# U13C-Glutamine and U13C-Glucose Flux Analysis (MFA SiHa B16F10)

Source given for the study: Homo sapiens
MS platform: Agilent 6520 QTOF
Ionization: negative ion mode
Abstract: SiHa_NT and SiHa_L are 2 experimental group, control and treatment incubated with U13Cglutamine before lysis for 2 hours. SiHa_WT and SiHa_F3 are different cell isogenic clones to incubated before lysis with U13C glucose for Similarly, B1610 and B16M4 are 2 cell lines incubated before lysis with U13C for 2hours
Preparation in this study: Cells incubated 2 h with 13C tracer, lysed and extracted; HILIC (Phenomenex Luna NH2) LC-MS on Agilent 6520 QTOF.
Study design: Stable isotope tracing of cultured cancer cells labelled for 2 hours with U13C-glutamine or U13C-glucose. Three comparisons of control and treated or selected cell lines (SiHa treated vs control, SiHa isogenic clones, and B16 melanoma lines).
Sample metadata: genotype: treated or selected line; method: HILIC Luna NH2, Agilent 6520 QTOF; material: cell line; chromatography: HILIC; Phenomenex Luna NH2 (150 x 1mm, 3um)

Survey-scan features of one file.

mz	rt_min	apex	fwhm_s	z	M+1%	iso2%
570.974	13.56	1.1e3	15	-	-	-
232.062	13.56	1.1e3	25	-	-	-
573.984	13.56	1.1e3	14	-	-	-
419.948	13.58	3.1e3	28	1	36	-
382.969	13.58	2.1e3	23	-	-	-
254.043	13.58	1.5e3	24	-	-	-
488.928	13.58	1.3e3	11	-	-	-
572.979	13.58	1.3e3	12	-	-	-
233.051	13.58	1.1e3	15	-	-	-
318.142	13.58	1.1e3	19	-	-	-
278.005	13.59	2.4e3	21	-	-	-
421.954	13.59	2.4e3	28	-	-	-
525.914	13.59	1.5e3	30	-	-	-
154.060	13.59	1.3e3	14	-	-	-
315.990	13.61	3.4e3	23	-	-	-
420.948	13.61	1.2e3	11	-	-	-
251.058	13.63	2.0e3	4	-	-	-
442.078	13.63	1.1e3	8	-	-	-
317.996	13.64	1.2e3	11	-	-	-
253.033	13.68	1.5e3	4	-	-	-
289.066	13.68	1.4e3	14	-	-	-
705.991	13.69	1.6e3	97	-	-	-
146.099	13.71	3.5e3	21	-	-	-
305.021	13.74	1.3e3	7	-	-	-
291.058	13.76	3.4e3	19	-	-	-
251.063	13.76	2.5e3	31	-	-	-
267.094	13.76	1.7e3	46	-	-	-
352.943	13.76	1.7e3	21	-	-	-
223.023	13.76	1.4e3	13	-	-	-
333.061	13.76	1.3e3	14	-	-	-
313.184	13.76	1.1e3	34	-	-	-
247.039	13.78	1.9e3	7	-	-	-
271.097	13.78	1.5e3	89	-	-	-
265.145	13.78	1.1e3	9	-	-	-
534.812	13.78	1.1e3	38	-	-	-
373.052	13.78	1.0e3	11	-	-	-
158.950	13.79	1.6e3	61	-	-	-
456.836	13.79	1.5e3	36	-	-	-
333.065	13.79	1.5e3	21	-	-	-
368.883	13.79	1.4e3	41	-	-	-
428.847	13.79	1.3e3	5	-	-	-
208.070	13.79	1.3e3	64	-	-	-
540.821	13.79	1.2e3	15	-	-	-
263.070	13.81	2.3e3	30	-	-	-
568.954	13.81	2.1e3	33	-	-	-
824.724	13.81	1.6e3	29	-	-	-
134.045	13.81	1.3e3	17	-	-	-
352.865	13.81	1.3e3	9	-	-	-
344.867	13.81	1.2e3	6	-	-	-
506.831	13.83	2.5e3	42	-	-	-
612.795	13.83	2.3e3	31	-	-	-
824.721	13.83	1.4e3	12	-	-	-
257.045	13.83	1.4e3	34	-	-	-
608.947	13.83	1.1e3	27	-	-	-
164.966	13.84	3.4e3	42	-	-	-
222.927	13.84	2.0e3	52	-	-	-
289.063	13.84	1.5e3	11	-	-	-
352.862	13.86	1.3e3	48	-	-	-
357.170	13.86	1.2e3	39	-	-	-
562.798	13.86	1.2e3	27	-	-	-
203.055	13.86	1.1e3	23	-	-	-
134.973	13.88	3.2e3	215	-	-	-
540.053	13.88	3.1e3	23	-	-	-
350.870	13.88	1.5e3	43	-	-	-
180.949	13.88	1.5e3	17	-	-	-
322.888	13.88	1.2e3	35	-	-	-
440.860	13.89	3.5e3	38	-	-	-
462.990	13.89	3.5e3	32	-	-	-
562.034	13.89	2.2e3	23	-	-	-
328.891	13.89	1.5e3	44	-	-	-
546.073	13.89	1.1e3	18	-	-	-
667.116	13.91	2.9e3	23	1	34	-
550.086	13.91	2.4e3	25	-	-	-
662.101	13.91	2.1e3	17	1	42	-
265.147	13.91	1.4e3	98	-	-	-
202.054	13.91	1.1e3	68	-	-	-
502.983	13.93	2.3e3	35	-	-	-
434.855	13.93	2.1e3	42	-	-	-
285.047	13.93	1.8e3	38	-	-	-
247.044	13.93	1.7e3	7	-	-	-
246.898	13.93	1.4e3	44	-	-	-
262.923	13.93	1.3e3	14	-	-	-
286.896	13.93	1.3e3	34	-	-	-
546.824	13.94	1.5e3	15	-	-	-
672.134	13.94	1.4e3	16	-	-	-
540.818	13.94	1.3e3	17	-	-	-
261.126	13.94	1.2e3	16	-	-	-
689.099	13.96	1.4e3	20	-	-	-
733.068	13.96	1.1e3	20	-	-	-
349.009	13.96	1.1e3	22	-	-	-
255.023	13.96	1.1e3	12	-	-	-
230.928	13.98	3.5e3	51	-	-	-
243.043	13.98	2.1e3	22	-	-	-
572.068	13.98	1.9e3	20	-	-	-
244.906	13.98	1.3e3	43	-	-	-
221.059	14.01	2.3e3	26	-	-	-
189.942	14.01	1.2e3	10	-	-	-
162.960	14.06	2.8e3	59	-	-	-
475.300	14.08	1.1e3	51	-	-	-
433.289	14.08	1.1e3	33	-	-	-
